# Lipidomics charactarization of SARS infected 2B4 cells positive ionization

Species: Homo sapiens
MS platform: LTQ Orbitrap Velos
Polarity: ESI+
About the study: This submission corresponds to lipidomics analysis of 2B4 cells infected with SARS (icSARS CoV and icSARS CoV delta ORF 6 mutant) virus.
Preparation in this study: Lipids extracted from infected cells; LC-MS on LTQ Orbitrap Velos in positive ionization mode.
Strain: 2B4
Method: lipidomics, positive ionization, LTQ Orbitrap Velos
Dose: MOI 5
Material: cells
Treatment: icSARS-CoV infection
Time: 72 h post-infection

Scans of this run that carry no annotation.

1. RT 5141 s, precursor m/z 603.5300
# mass,abundance
135.1037,5
149.1809,5
151.1954,6
165.1794,4
247.2850,18
263.2660,7
265.2223,100
266.0648,5
267.2277,5
319.3686,13
321.3278,15
339.3328,6
341.3144,60
347.3959,5
529.5549,22
547.6028,6
585.4680,6
586.6649,5

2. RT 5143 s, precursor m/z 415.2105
# mass,abundance
117.1420,1
119.0530,100
127.0660,4
133.0022,4
151.0893,1
247.2028,5
277.1791,8
279.2505,2
295.1126,26
302.2423,1
326.9967,1
355.2557,1
397.3730,10
398.2126,1

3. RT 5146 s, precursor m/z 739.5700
# mass,abundance
155.0005,13
211.1058,34
247.2748,33
265.1929,65
285.3314,22
303.2380,78
321.3488,47
401.3053,25
419.2635,19
437.3330,11
457.3186,27
475.3534,54
603.6697,100
604.6653,21
627.6884,16
680.3575,16
683.7155,10
721.8315,32

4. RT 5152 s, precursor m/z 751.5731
# mass,abundance
277.3268,19
364.3775,100
365.3566,55
387.4496,25
388.4277,24
390.3255,53
391.4510,35
393.3206,10
480.4991,13
507.5093,10
509.0274,12
521.5807,14
592.4014,11
610.6559,33
618.5547,10
627.7045,30
653.7463,20
733.7021,48

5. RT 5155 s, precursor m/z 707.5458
# mass,abundance
184.0928,100
185.0523,24
293.1715,5
387.3474,6
409.4397,5
463.5589,6
551.5594,10
561.5833,7
566.5666,6
572.1621,5
581.4296,16
587.5074,8
592.4882,9
648.6717,8
657.7015,5
684.2835,7
689.5842,12
690.5137,11

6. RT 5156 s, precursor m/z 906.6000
# mass,abundance
283.1960,10
287.1554,15
297.2840,12
577.7309,27
579.6054,26
606.9774,14
636.7031,17
646.6715,29
647.7383,19
663.7305,11
721.8714,10
748.7551,11
770.7576,20
821.7812,100
847.7708,20
888.8012,29
889.8649,21
890.6945,16

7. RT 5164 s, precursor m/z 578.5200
# mass,abundance
123.1361,11
195.1608,18
233.2858,16
238.2699,29
239.2275,58
240.2922,63
247.2484,22
248.3076,19
255.2538,12
266.2846,100
322.2875,63
323.3563,21
483.4608,14
504.5994,39
522.4456,15
560.6448,56
561.4961,49
569.9121,31

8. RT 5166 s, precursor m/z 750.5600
# mass,abundance
283.3238,4
359.3019,4
361.2850,20
364.2762,100
365.3042,9
366.3781,7
387.3205,42
390.3144,77
392.2919,23
565.6153,5
609.7030,16
626.6508,12
663.5712,4
691.5795,5
707.7117,6
732.6108,53
733.7397,4
742.6227,4

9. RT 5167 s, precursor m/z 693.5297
# mass,abundance
173.1952,15
182.1088,14
184.1236,100
309.3799,21
327.7393,31
356.9373,14
384.4413,15
427.5249,21
532.5193,13
552.6802,17
558.1151,24
596.1028,18
633.6830,14
658.5917,23
675.4980,59
676.1181,25
676.8419,18
685.1210,42

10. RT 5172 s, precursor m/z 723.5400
# mass,abundance
249.2889,9
357.9631,4
359.2920,4
364.2977,18
365.2557,15
425.3257,4
540.5952,6
557.2288,5
577.6273,15
582.6545,4
599.5391,100
625.6608,22
638.0962,4
663.4072,6
664.5475,14
705.0346,7
705.7840,22
706.6396,14

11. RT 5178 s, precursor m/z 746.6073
# mass,abundance
184.0444,100
185.0458,6
265.2538,2
284.3017,2
386.3712,3
409.2684,2
434.3693,2
463.4011,3
605.6660,82
606.3792,2
622.5833,2
623.6953,3
648.5074,2
703.5292,21
704.6399,4
727.9219,2
728.7964,5
729.8757,6

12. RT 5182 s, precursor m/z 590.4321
# mass,abundance
177.1693,4
253.1741,3
265.2743,9
309.2588,5
314.2779,5
350.3486,3
380.4333,3
423.3360,5
428.2958,3
434.7709,3
503.3396,3
505.5147,5
529.3414,4
554.4738,6
568.1935,6
571.6999,5
572.7104,19
573.4111,100

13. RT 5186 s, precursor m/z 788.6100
# mass,abundance
184.0399,100
463.3396,4
515.7683,3
524.4299,4
545.6741,5
559.5142,4
603.6127,54
606.6630,4
607.4123,7
647.6059,6
728.7434,8
729.6385,17
730.6650,5
745.5790,7
746.4450,5
747.3037,5
770.7394,7
771.7208,11

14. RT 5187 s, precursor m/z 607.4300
# mass,abundance
149.1480,5
150.1678,3
151.1829,3
163.1840,4
165.1763,5
247.2816,9
249.2362,3
265.2999,21
267.2910,17
268.3048,6
279.3070,3
321.3232,4
495.3545,8
532.6151,6
550.7190,10
551.3912,100
589.7343,12
598.6180,6

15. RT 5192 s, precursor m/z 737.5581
# mass,abundance
184.1218,17
245.2487,9
263.3115,100
401.3537,9
475.2903,19
494.7065,8
519.4673,7
591.6497,15
601.4636,9
611.4438,13
613.5414,8
625.6452,7
653.1808,9
702.7604,9
705.6341,9
719.7040,28
720.6100,28
721.7639,9

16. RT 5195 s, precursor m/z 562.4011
# mass,abundance
135.1131,15
237.2322,18
254.2986,17
269.2738,15
272.1852,14
279.3036,38
300.0847,19
329.2529,16
356.9369,18
399.1856,14
449.1916,20
477.2990,26
490.1731,15
502.9648,26
535.1876,15
544.6032,100
545.5176,52
553.9038,23

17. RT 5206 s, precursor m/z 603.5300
# mass,abundance
135.0523,6
151.1894,8
191.2121,6
245.1748,6
247.2327,17
263.2406,12
265.2881,100
266.2169,8
267.2849,6
313.2975,6
319.2325,16
321.2703,19
339.2994,13
341.2946,51
511.6543,6
529.6085,21
547.5706,6
585.6758,12

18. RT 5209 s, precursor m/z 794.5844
# mass,abundance
184.0421,59
437.2783,8
457.3980,6
459.3077,14
464.2011,5
495.5481,13
509.5671,13
521.5558,36
523.5292,100
535.5473,21
537.6053,13
538.2947,5
549.5475,36
551.6180,13
653.6525,40
735.6273,46
776.6934,6
777.6395,14

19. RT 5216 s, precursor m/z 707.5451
# mass,abundance
184.0285,100
185.1248,20
186.0605,4
409.3571,5
435.4739,4
561.5865,7
581.4953,14
583.6513,15
586.5487,5
592.4473,13
609.7018,5
647.4307,5
651.6248,5
664.0150,4
671.8095,4
688.1136,4
689.5775,27
690.4709,15

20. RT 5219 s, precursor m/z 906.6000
# mass,abundance
269.0502,14
287.0559,12
473.3115,14
579.6349,13
604.7646,12
605.6373,34
635.8031,14
645.4946,13
646.5914,58
647.6918,22
664.6965,11
775.4854,15
790.3629,13
821.6378,100
846.4406,12
847.4547,12
888.7956,11
889.8811,14

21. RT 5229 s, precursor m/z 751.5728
# mass,abundance
173.1758,16
231.1513,25
277.3384,28
364.3889,100
365.3086,80
388.4015,42
390.3805,46
391.3156,32
392.2990,23
393.3787,29
494.5274,17
610.5514,30
627.7195,78
692.6826,28
709.7235,30
718.8278,23
733.6710,86
734.7900,18

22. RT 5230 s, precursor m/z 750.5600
# mass,abundance
184.0686,5
266.2743,4
267.2317,5
359.2285,14
361.3508,27
364.2724,100
365.3799,10
366.3729,4
387.3623,55
390.3599,73
392.4532,18
609.6630,29
626.6420,15
663.5194,5
690.5298,4
707.6326,9
715.6412,4
732.7191,40

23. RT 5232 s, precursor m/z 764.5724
# mass,abundance
184.1990,21
311.3433,8
406.3862,8
422.4351,8
467.5070,7
493.5166,46
519.6658,9
579.7603,21
605.6536,11
606.5164,8
623.6525,100
633.6426,7
652.5936,8
704.6835,8
705.6317,43
729.5837,15
746.9688,8
747.8805,15

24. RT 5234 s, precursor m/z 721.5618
# mass,abundance
184.0207,75
185.1681,13
467.3620,11
469.1948,10
552.7620,9
571.6176,9
580.6359,9
595.4359,73
597.5501,22
606.4403,100
615.6878,17
616.7642,9
623.6306,9
645.1230,9
661.4518,20
703.8073,30
704.5106,16
721.5678,60

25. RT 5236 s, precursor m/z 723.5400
# mass,abundance
183.9718,4
241.2194,3
249.2201,7
328.6710,4
343.2607,3
360.3047,7
364.3396,12
365.2889,7
474.0850,5
577.7307,10
599.6403,100
607.5545,5
608.5688,5
625.6285,8
664.6768,13
680.5986,4
705.5560,10
706.6138,12

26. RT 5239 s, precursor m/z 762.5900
# mass,abundance
184.0387,100
185.0445,17
186.1378,9
311.3035,2
378.3240,3
385.3914,4
461.4237,2
476.2623,3
477.3090,2
494.5211,1
498.4568,2
577.6882,29
605.5859,1
621.6057,7
719.5956,3
720.5883,1
744.7211,5
751.0098,2

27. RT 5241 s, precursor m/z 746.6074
# mass,abundance
184.0303,100
184.8100,2
327.1957,1
386.3931,1
433.4009,2
463.3008,1
605.5955,95
606.5347,5
623.6910,1
645.8831,2
686.3088,3
702.5706,3
703.5560,23
704.7820,4
710.8153,1
728.7767,1
729.6282,9
730.3265,1

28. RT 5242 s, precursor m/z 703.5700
# mass,abundance
184.0337,100
184.8408,3
311.2473,2
339.3194,4
340.4163,4
355.8529,2
364.3338,14
365.2586,13
391.4577,1
427.7966,2
605.4985,3
610.6072,1
647.7004,1
673.4237,3
679.4335,1
685.6477,22
686.5764,4
695.1851,4

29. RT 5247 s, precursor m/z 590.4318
# mass,abundance
191.1058,4
241.3003,4
255.1778,4
256.2585,4
264.1945,3
265.2664,3
283.1673,6
391.3559,5
420.5098,4
427.4250,4
488.3694,5
503.3194,3
516.6852,4
530.5254,7
554.6780,4
572.5101,25
573.4752,100
578.8339,5

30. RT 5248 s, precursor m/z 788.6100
# mass,abundance
184.0419,100
185.0608,5
341.3111,2
404.2660,2
460.2309,3
478.4861,3
491.4756,2
504.3741,3
532.6053,2
545.5100,2
603.6818,68
607.5837,9
647.8063,3
659.5147,2
729.5919,14
745.5786,10
770.7438,9
771.7505,5

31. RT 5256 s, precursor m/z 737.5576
# mass,abundance
154.9735,8
184.1233,11
263.2160,100
303.3349,13
447.3789,7
467.5477,6
481.5627,6
519.4312,11
583.5784,10
591.5292,10
601.5410,18
608.5775,7
611.5466,13
613.5135,21
652.5432,7
663.6568,10
717.9464,5
719.8508,43

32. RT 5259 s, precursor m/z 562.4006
# mass,abundance
279.3374,22
281.1853,33
285.0589,20
294.1215,28
301.8233,40
312.2724,22
325.2448,23
326.1989,21
399.1653,28
462.4323,27
475.4930,26
506.2614,27
526.5215,98
527.5981,44
543.5544,28
544.5343,100
545.5083,30
554.0676,22

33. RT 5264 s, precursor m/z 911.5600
# mass,abundance
283.0183,37
283.8329,1
285.0069,1
293.2134,1
342.2109,1
465.3640,2
509.2728,2
627.3541,2
628.6976,2
629.6422,15
649.6959,6
650.6786,5
651.6107,100
652.8730,2
669.7259,4
893.4051,1

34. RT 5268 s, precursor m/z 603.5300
# mass,abundance
135.1313,8
149.1203,6
247.2931,19
263.2980,15
265.2241,100
267.2995,10
305.2177,6
313.3888,8
319.2825,11
321.2933,18
333.2053,8
339.3329,10
341.2957,58
347.3919,5
473.7587,6
529.6417,13
585.5085,15
586.2084,9

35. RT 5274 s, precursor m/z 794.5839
# mass,abundance
184.0528,39
457.3494,7
459.3802,11
463.2935,9
495.5591,20
509.5927,8
521.5419,45
523.6144,100
535.5623,18
537.6155,20
549.6177,40
551.6039,13
563.6524,11
577.6168,16
611.6409,7
653.6390,46
735.5639,48
777.7853,19

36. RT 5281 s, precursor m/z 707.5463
# mass,abundance
184.0912,100
185.0671,13
185.9023,7
283.2628,5
453.7313,4
465.4959,8
487.0667,8
494.5361,8
561.6907,7
581.5172,12
583.6666,5
592.5485,6
606.5882,6
615.4104,5
655.0201,5
661.5400,10
689.2852,6
690.6440,4

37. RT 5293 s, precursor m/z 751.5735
# mass,abundance
277.2921,15
292.3586,9
364.3416,100
365.2430,59
387.3932,34
388.3026,39
390.4162,27
391.2242,41
392.3889,25
393.3670,16
610.7634,24
627.6448,17
646.2045,10
663.4089,12
692.4810,8
708.7433,18
726.1716,10
733.6176,83

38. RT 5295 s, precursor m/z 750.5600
# mass,abundance
361.3749,15
364.2730,100
386.4125,5
387.4417,41
390.2796,47
392.4141,28
453.4938,3
526.5806,4
563.5012,3
591.6350,3
609.6202,23
626.6896,6
644.9385,3
663.5648,6
689.2686,4
690.4781,3
707.8655,7
732.5762,19

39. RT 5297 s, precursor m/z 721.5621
# mass,abundance
96.0638,3
108.9377,4
159.0985,4
184.0730,100
185.0766,16
203.0451,4
243.2094,4
282.3044,4
312.1787,4
435.7330,3
470.7261,5
472.3691,4
525.5758,4
541.0978,4
573.0328,4
577.8186,3

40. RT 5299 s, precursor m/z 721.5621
# mass,abundance
184.0409,100
469.2838,18
486.5540,4
508.3199,7
580.7919,4
595.2903,98
597.5299,26
605.5645,9
606.5454,45
619.1373,8
661.5800,14
664.4250,5
667.7769,4
679.8834,5
703.6349,25
704.3350,57
705.1724,8
713.5707,8

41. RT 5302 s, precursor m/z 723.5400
# mass,abundance
249.2559,11
364.3711,11
382.1939,3
577.5752,5
587.1946,2
597.4435,6
599.5515,100
600.6161,3
603.6641,5
607.6099,3
625.6005,10
663.9001,3
664.5138,5
681.5155,3
695.6141,4
705.6669,24
706.6296,21
708.4108,3

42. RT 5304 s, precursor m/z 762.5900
# mass,abundance
184.0191,100
185.0057,28
186.1127,11
213.2563,3
296.2947,2
374.2010,3
506.5901,2
545.3667,3
577.6725,31
578.5262,7
600.8345,8
636.6065,3
647.2150,4
701.4447,2
703.6942,5
719.5832,6
720.6403,4
744.8860,5

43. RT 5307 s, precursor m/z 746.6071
# mass,abundance
184.0096,100
184.8820,3
434.1800,2
481.2869,2
482.4693,1
603.7082,2
605.5988,82
623.4884,1
641.3702,1
649.6792,1
661.3198,2
686.8300,2
703.6202,24
704.5117,4
709.4348,1
728.5084,7
729.6243,3

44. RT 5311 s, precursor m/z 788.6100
# mass,abundance
184.0301,100
185.0200,6
505.2720,3
506.4586,2
524.4019,3
532.5540,3
560.2013,8
603.6469,49
607.5120,3
647.6451,9
690.5332,3
723.2877,3
728.6866,5
729.6549,11
730.7794,3
745.6442,9
770.6680,4
771.6367,11

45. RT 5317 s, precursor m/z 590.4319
# mass,abundance
195.0979,3
235.2885,4
265.3259,11
291.2843,8
340.3529,4
369.3736,4
389.4684,5
421.4619,4
450.1316,4
454.1465,4
497.6998,5
516.6272,7
530.3191,13
554.9290,7
555.5360,3
572.6069,8
573.4474,100
574.7261,4

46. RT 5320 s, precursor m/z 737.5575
# mass,abundance
185.1469,8
241.2888,8
263.3001,100
265.3205,12
441.3763,7
455.2959,8
475.3287,30
576.5819,7
583.7371,11
591.6531,9
597.9198,7
608.6292,7
613.6859,21
655.4836,7
666.5836,7
677.6319,13
678.5427,8
720.0050,21

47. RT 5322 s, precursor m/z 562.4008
# mass,abundance
175.0255,13
217.2563,13
227.1888,11
237.1487,14
248.3045,14
263.2523,16
265.2490,16
282.2649,13
435.4176,17
460.4033,14
475.3802,14
478.7015,11
486.1045,19
508.5708,22
534.7085,17
544.5812,100
545.4335,11
553.6667,23

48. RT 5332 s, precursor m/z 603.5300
# mass,abundance
135.1550,6
149.0648,6
151.1558,7
179.1494,6
247.2569,22
263.2547,15
265.1949,100
266.2794,6
267.2496,7
319.3833,16
321.3368,30
339.2510,10
341.3211,54
347.2752,8
529.4624,18
585.6918,11
586.6903,9
603.5378,89

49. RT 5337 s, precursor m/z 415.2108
# mass,abundance
119.0561,100
127.0655,7
133.0062,9
205.1535,3
217.1276,2
221.1176,1
229.0640,1
247.1034,2
251.1789,2
259.1923,2
277.2319,6
279.1338,5
295.1328,24
301.2373,2
355.1560,2
369.4080,2
397.3196,12
398.2874,2

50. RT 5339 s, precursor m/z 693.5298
# mass,abundance
184.1268,88
185.0757,28
214.1347,12
309.3860,13
310.2480,35
355.0848,17
397.4338,13
431.7048,13
433.6822,13
437.2917,37
497.4718,12
505.7721,20
549.4551,19
563.6055,20
582.6844,16
675.5729,100
676.6080,49
685.0313,12

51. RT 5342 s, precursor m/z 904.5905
# mass,abundance
287.0079,19
574.5756,13
577.5193,18
603.6895,38
604.6036,7
605.7355,44
606.6182,10
623.5662,9
634.0062,12
646.5253,11
768.6863,22
782.9650,13
784.9151,8
819.6813,100
859.8165,7
887.1252,23
887.8528,24
904.5837,72

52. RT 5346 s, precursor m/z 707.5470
# mass,abundance
184.0575,100
185.0525,29
186.0975,5
232.0911,5
270.2557,5
337.2879,5
445.2884,6
447.3264,6
473.6657,7
548.5904,7
570.5128,7
581.4834,11
582.5012,5
583.6185,8
592.3232,15
593.5413,8
647.4644,10
689.7162,40

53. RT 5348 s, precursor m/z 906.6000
# mass,abundance
283.2161,14
287.2925,21
563.6841,16
605.6197,17
621.6084,10
623.4658,29
624.5274,12
632.6843,13
633.8373,8
635.8358,27
646.5212,24
649.4756,12
701.8363,8
782.8464,10
803.5303,14
821.7112,100
872.2101,9
889.7202,27

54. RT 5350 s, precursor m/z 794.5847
# mass,abundance
184.0563,55
457.2988,15
459.2831,16
495.6050,13
509.4713,15
521.5672,39
523.5804,100
535.5610,17
537.6949,15
549.5598,49
551.5197,19
577.6515,9
614.8693,8
653.7120,56
735.6036,59
736.7160,7
776.8226,11
777.7379,10

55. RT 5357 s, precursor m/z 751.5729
# mass,abundance
277.3005,29
362.3760,15
364.3606,85
387.2477,23
388.3399,40
390.3580,59
391.3973,43
392.2684,18
393.3458,65
610.5295,43
614.5212,21
627.6539,50
637.2209,15
653.5027,21
664.5565,18
707.6781,14
733.5261,100
734.5677,14

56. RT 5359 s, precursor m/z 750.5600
# mass,abundance
186.1455,3
359.2710,7
361.3618,21
364.2733,100
365.3230,6
366.2950,7
386.4164,4
387.3235,40
390.3294,51
392.3943,18
415.4009,3
479.3012,4
609.4906,20
626.6310,6
706.8545,4
707.6899,5
732.5606,31
733.3793,4

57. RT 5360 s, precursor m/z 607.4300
# mass,abundance
135.1705,4
149.1201,4
165.1871,3
247.2354,5
250.1888,4
265.2996,29
266.3166,26
268.2580,10
279.3336,3
321.3222,3
329.3375,6
495.3690,15
532.6551,10
551.3605,100
552.2587,3
589.4724,14
598.4151,13
599.0552,7

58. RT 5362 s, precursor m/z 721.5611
# mass,abundance
101.8566,4
184.0729,100
184.9864,4
185.0765,13
233.1596,5
248.2003,4
274.9220,4
340.9628,4
396.3289,4
396.4597,5
628.4601,4
663.0584,5
705.1248,5

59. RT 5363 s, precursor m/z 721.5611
# mass,abundance
184.0286,100
185.0329,37
568.6002,9
580.6982,9
592.5032,13
595.4653,71
597.5505,30
598.5977,7
605.8940,18
606.5258,42
623.5320,17
634.4453,7
653.8076,6
661.4980,15
679.5941,11
703.0629,7
703.7259,25
704.4658,10

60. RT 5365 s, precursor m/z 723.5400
# mass,abundance
184.1714,3
238.1696,3
357.2708,4
359.7411,3
364.3505,3
365.3433,12
434.6957,5
467.4462,5
577.4734,9
599.6513,100
603.7092,4
608.5542,6
625.6263,9
664.6282,9
680.7229,3
697.2266,4
705.7760,7
706.6582,18

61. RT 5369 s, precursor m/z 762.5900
# mass,abundance
184.0297,100
185.0390,22
186.0732,9
270.2538,2
325.2849,2
475.2943,4
477.3970,2
491.5066,3
577.5279,44
581.7679,2
608.4311,2
621.6576,9
639.6469,3
654.1604,2
684.6794,2
719.6265,3
744.7410,3
745.6414,3

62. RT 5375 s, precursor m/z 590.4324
# mass,abundance
216.1296,3
264.2328,4
266.8861,2
279.2524,2
284.7191,3
335.3481,3
469.2487,4
485.4297,3
508.4003,2
534.6772,2
544.3020,3
555.3875,3
560.3233,3
562.4654,6
570.1235,3
571.6063,6
573.3118,100
573.9980,10

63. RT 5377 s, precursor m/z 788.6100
# mass,abundance
184.0374,100
475.5110,2
504.4478,4
506.4568,3
524.5768,2
531.6213,3
545.6862,2
559.6290,2
560.8544,2
603.6698,50
607.4055,5
647.7200,11
701.6605,3
729.6069,18
730.9328,3
745.5889,3
770.8288,3
771.6938,8

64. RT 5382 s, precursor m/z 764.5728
# mass,abundance
184.0605,17
378.3399,15
387.3395,13
465.3646,13
493.5622,58
495.7327,13
507.5326,17
521.5801,26
549.5573,22
579.5826,19
623.6360,100
624.4901,14
682.5029,13
705.6096,39
746.7701,48
747.7035,19
756.0930,13
756.9635,13

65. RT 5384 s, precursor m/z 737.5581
# mass,abundance
184.1194,9
247.2221,8
263.1821,100
413.2257,9
455.2014,9
457.3455,12
473.4573,13
519.4539,10
520.4787,8
529.3417,9
601.4835,17
613.6018,30
631.6271,17
663.4722,8
664.6029,8
679.4870,9
705.3359,10
719.7596,46

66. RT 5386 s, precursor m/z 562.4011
# mass,abundance
235.2314,8
236.1198,17
238.2521,8
279.3311,10
290.2717,7
311.9100,10
439.2634,8
459.2636,8
475.4518,29
477.2342,13
490.0632,21
501.5239,7
502.5121,28
520.4465,8
526.6257,11
544.6348,100
545.4327,47
548.6305,16

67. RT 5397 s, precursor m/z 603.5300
# mass,abundance
135.0855,13
149.1531,12
235.2968,6
247.2870,27
263.3071,15
265.2817,100
266.2810,8
313.3079,8
319.3551,17
321.3701,26
333.2455,8
339.3513,20
341.3098,63
347.2957,5
529.6191,30
585.1917,8
585.7987,7
586.7380,7

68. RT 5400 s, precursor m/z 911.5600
# mass,abundance
265.1315,1
282.9899,31
284.0101,1
285.0522,1
287.0800,2
509.3369,1
627.6283,4
628.7057,2
629.6604,16
649.5323,6
650.6915,9
651.5840,100
652.5412,2
653.6684,1
669.7462,6
826.7285,3
893.7195,1

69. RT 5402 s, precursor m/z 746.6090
# mass,abundance
184.0244,100
433.3745,4
437.0091,2
463.3011,4
464.2788,2
578.2559,2
603.5744,2
604.4229,2
605.6063,77
606.5678,2
645.7564,2
649.5919,2
659.5918,2
687.5999,3
703.6092,24
704.5640,5
728.7220,3
729.4935,5

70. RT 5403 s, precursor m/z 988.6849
# mass,abundance
234.9313,16
431.3914,8
627.4848,11
659.1798,10
690.0329,50
703.6290,8
710.4714,9
718.0228,10
728.6291,8
857.8284,8
903.6536,100
930.7210,16
931.6060,9
932.5464,13
950.7128,18
952.6357,15
971.0269,18
972.0376,11
